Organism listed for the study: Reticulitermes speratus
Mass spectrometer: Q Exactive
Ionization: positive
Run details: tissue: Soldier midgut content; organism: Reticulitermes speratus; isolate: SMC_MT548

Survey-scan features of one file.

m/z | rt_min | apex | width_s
256.2634 | 55.42 | 3.4e4 | 225
315.2527 | 55.42 | 2.5e4 | 39
236.1726 | 55.42 | 2.3e4 | 250
232.9675 | 55.46 | 2.3e4 | 156
343.1730 | 55.49 | 9.7e4 | 862
530.9020 | 55.49 | 7.4e4 | 166
304.1880 | 55.49 | 3.9e4 | 25
555.8724 | 55.49 | 3.2e4 | 149
370.9817 | 55.52 | 2.7e4 | 110
644.8227 | 55.52 | 2.6e4 | 42
500.0415 | 55.56 | 2.6e4 | 102
552.8744 | 55.56 | 2.5e4 | 75
223.1692 | 55.56 | 2.5e4 | 136
392.9938 | 55.59 | 2.6e4 | 115
541.9115 | 55.59 | 2.4e4 | 54
502.0467 | 55.59 | 2.4e4 | 14
221.0472 | 55.59 | 2.3e4 | 76
260.1491 | 55.63 | 3.0e4 | 29
438.3790 | 55.66 | 7.1e4 | 716
266.2325 | 55.66 | 2.3e4 | 103
421.3219 | 55.76 | 2.8e4 | 213
368.9851 | 55.80 | 5.4e4 | 399
304.1769 | 55.80 | 3.7e4 | 25
304.1858 | 55.80 | 2.7e4 | 41
232.0060 | 55.80 | 2.3e4 | 162
304.2339 | 55.83 | 7.1e4 | 66
304.2717 | 55.90 | 4.2e4 | 10
435.0768 | 55.90 | 3.7e4 | 33
262.0740 | 55.90 | 2.7e4 | 20
463.1973 | 55.94 | 3.7e4 | 63
732.8753 | 55.94 | 3.4e4 | 202
241.1798 | 55.94 | 2.4e4 | 207
687.8777 | 56.03 | 7.1e4 | 18
466.8504 | 56.03 | 2.7e4 | 47
635.9624 | 56.03 | 2.5e4 | 53
515.8463 | 56.10 | 2.5e4 | 49
287.2373 | 56.10 | 2.4e4 | 23
658.5102 | 56.17 | 6.8e4 | 494
461.9813 | 56.17 | 2.3e4 | 60
389.2689 | 56.17 | 2.3e4 | 158
